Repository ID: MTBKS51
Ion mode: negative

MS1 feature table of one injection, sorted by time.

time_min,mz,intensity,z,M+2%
3.84,1215.276,5.2e1,-,-
3.84,1544.472,4.7e1,-,-
3.84,503.047,4.0e1,-,-
3.84,880.160,3.8e1,-,-
3.84,113.024,2.3e1,-,-
3.84,868.165,2.1e1,-,-
3.84,523.977,2.0e1,-,-
3.84,1184.325,1.9e1,-,-
3.84,151.038,7.1e0,-,-
3.85,520.006,5.1e1,-,-
3.85,805.189,4.1e1,-,-
3.85,193.048,3.1e1,-,-
3.85,837.158,2.6e1,-,-
3.85,537.005,2.3e1,-,-
3.85,172.833,2.1e1,-,-
3.85,170.834,1.8e1,-,-
3.85,865.130,1.4e1,-,-
3.86,526.033,5.7e1,-,-
3.86,183.014,2.0e1,-,-
3.86,117.926,1.4e1,-,-
3.86,535.997,2.7e1,-,-
3.87,419.124,3.0e1,-,-
3.88,740.221,2.0e1,-,-
3.88,478.184,1.8e1,-,-
3.90,565.035,1.8e1,-,-
3.91,447.053,4.2e1,-,-
3.91,547.997,4.6e1,-,-
3.91,358.027,1.2e1,-,-
3.91,894.187,1.1e1,-,-
3.92,979.112,4.5e1,-,-
3.92,879.158,4.1e1,-,-
3.92,495.059,3.9e1,-,-
3.92,573.972,1.6e1,-,-
3.92,692.924,1.2e1,-,-
3.92,337.005,8.2e0,-,-
3.93,547.023,2.6e1,-,-
3.93,945.157,2.2e1,-,-
3.94,631.149,1.2e1,-,-
3.97,785.213,5.4e1,1,-
3.97,535.994,4.1e1,-,-
3.97,341.106,3.7e1,-,-
3.97,336.996,1.2e1,-,-
3.97,117.929,9.1e0,-,-
3.97,455.084,5.9e1,-,-
3.97,427.094,5.0e1,-,-
3.97,771.217,4.2e1,-,-
3.97,795.182,4.2e1,-,-
3.97,793.207,3.8e1,-,-
3.97,847.119,1.0e1,-,-
3.98,530.037,5.7e1,-,-
3.98,607.146,4.4e1,-,-
3.98,878.061,3.8e1,-,-
3.99,357.133,5.1e1,-,-
3.99,191.031,3.1e1,-,-
3.99,165.057,1.5e1,-,-
3.99,306.071,1.5e1,-,-
4.00,121.028,2.4e1,-,-
4.00,427.999,2.1e1,-,-
4.00,172.828,1.8e1,-,-
4.00,168.834,1.4e1,-,-
4.01,117.926,9.1e0,-,-
4.01,113.026,7.1e0,-,-
4.02,1256.347,2.5e1,-,-
4.02,813.318,1.6e1,-,-
4.02,115.920,1.1e1,-,-
4.02,352.105,5.9e1,-,-
4.02,551.176,5.3e1,-,-
4.02,223.133,3.9e1,-,-
4.02,101.024,1.7e1,-,-
4.02,627.163,9.1e0,-,-
4.02,812.288,7.1e0,-,-
4.03,307.087,5.7e1,-,-
4.03,975.359,5.3e1,-,-
4.03,551.168,5.0e1,-,-
4.04,991.358,5.9e1,-,-
4.04,1007.356,1.5e1,-,-
4.06,460.127,5.9e1,-,-
4.06,174.832,7.1e0,-,-
4.06,593.157,5.1e0,-,-
4.07,811.331,1.3e1,-,-
4.07,748.252,1.3e1,-,-
4.07,507.164,1.3e1,-,-
4.08,183.015,1.6e1,-,-
4.08,771.199,9.1e0,-,-
4.08,929.344,6.1e0,-,-
4.08,474.107,6.0e1,-,-
4.08,425.983,1.3e1,-,-
4.08,206.973,1.0e1,-,-
4.08,478.056,1.0e1,-,-
4.08,734.142,6.1e0,-,-
4.09,387.209,1.5e1,-,-
4.09,973.309,5.1e0,-,-
4.10,381.081,9.1e0,-,-
4.10,112.984,5.5e0,-,-
4.11,102.947,2.0e1,-,-
4.11,352.838,5.1e0,-,-
4.11,117.931,5.0e0,-,-
4.12,170.836,2.3e1,-,-
4.12,683.237,1.0e1,-,-
4.13,361.137,6.1e0,-,-
4.14,567.130,5.9e1,2,-
4.14,115.918,1.1e1,-,-
4.14,1374.345,5.1e0,-,-
4.15,267.084,3.6e1,-,-
4.15,1297.350,3.5e1,-,-
4.15,675.121,2.6e1,-,-
4.15,546.123,2.1e1,-,-
4.16,137.011,4.6e1,-,-
4.16,1360.374,4.1e1,-,-
4.16,1344.362,3.9e1,-,-
4.16,223.059,2.4e1,-,-
4.16,572.583,1.8e1,-,-
4.16,465.108,1.6e1,-,-
4.16,675.610,1.2e1,-,-
4.17,657.162,5.0e1,2,-
4.17,1394.257,2.8e1,-,-
4.17,1361.327,2.2e1,-,-
4.17,1350.290,5.1e0,-,-
4.19,785.222,1.1e1,-,-
4.19,605.108,8.1e0,-,-
4.19,389.124,3.0e1,-,-
4.19,209.045,1.9e1,-,-
4.20,477.066,1.8e1,-,-
4.20,172.836,1.2e1,-,-
4.20,289.152,1.0e1,-,-
4.20,173.871,7.1e0,-,-
4.21,551.177,5.4e1,-,-
4.21,137.008,4.9e1,-,-
4.22,438.181,3.6e1,-,-
4.22,491.191,1.7e1,-,-
4.22,613.136,1.3e1,-,-
4.22,431.198,1.2e1,-,-
4.24,777.266,2.3e1,-,-
4.24,183.011,1.8e1,-,-
4.25,389.126,5.4e1,-,-
4.25,662.203,5.0e1,-,-
4.25,663.175,2.3e1,-,-
4.25,791.991,2.2e1,-,-
4.25,709.128,2.1e1,-,-
4.26,202.051,3.3e1,-,-
4.26,644.069,1.5e1,-,-
4.26,232.065,1.0e1,-,-
4.27,467.010,5.6e1,-,-
4.27,447.085,5.2e1,-,-
4.27,518.167,4.1e1,-,-
4.27,116.049,3.0e1,-,-
4.27,1241.210,1.7e1,-,-
4.27,649.066,1.5e1,-,-
4.27,753.986,1.4e1,-,-
4.28,696.144,5.3e1,-,-
4.28,277.130,2.1e1,-,-
4.28,699.114,1.8e1,-,-
4.28,971.183,1.7e1,-,-
4.28,412.001,1.2e1,-,-
4.29,1249.309,5.8e1,-,-
4.29,335.039,4.9e1,-,-
4.29,101.024,3.7e1,-,-
4.29,161.043,3.1e1,-,-
4.30,418.050,1.6e1,-,-
4.30,602.150,1.6e1,-,-
4.31,581.183,5.2e1,-,-
4.31,193.044,6.2e0,-,-
4.31,779.252,5.1e0,-,-
4.33,564.075,1.3e1,-,-
4.33,121.027,1.1e1,-,-
4.33,103.921,8.1e0,-,-
4.33,146.935,7.1e0,-,-
4.34,454.122,7.1e0,-,-
4.35,943.335,4.8e1,-,-
4.35,777.259,3.5e1,-,-
4.35,186.114,1.1e1,-,-
4.35,262.860,5.1e0,-,-
4.35,178.870,5.1e0,-,-
4.36,943.355,5.1e1,-,-
4.36,945.314,7.7e0,-,-
4.36,602.012,5.1e0,-,-
4.37,591.160,2.9e1,1,-
4.38,563.135,1.1e1,-,-
4.38,453.109,8.1e0,-,-
4.39,824.257,1.8e1,-,-
4.40,402.093,5.4e1,-,-
4.40,431.187,5.3e1,-,-
4.40,510.052,2.9e1,-,-
4.40,825.254,2.5e1,-,-
4.41,523.218,2.4e1,-,-
4.41,174.822,5.1e0,-,-
4.41,760.240,5.1e0,-,-
4.41,826.284,1.3e1,-,-
4.41,123.901,6.1e0,-,-
4.42,223.062,1.7e1,-,-
4.43,510.186,2.0e1,-,-
4.43,117.927,9.1e0,-,-
4.43,103.918,8.1e0,-,-
4.43,145.927,8.1e0,-,-
4.45,329.137,4.8e1,1,-
4.45,102.946,2.2e1,-,-
4.45,778.271,1.3e1,-,-
4.45,146.937,1.2e1,-,-
4.45,115.923,1.0e1,-,-
4.45,118.992,9.1e0,-,-
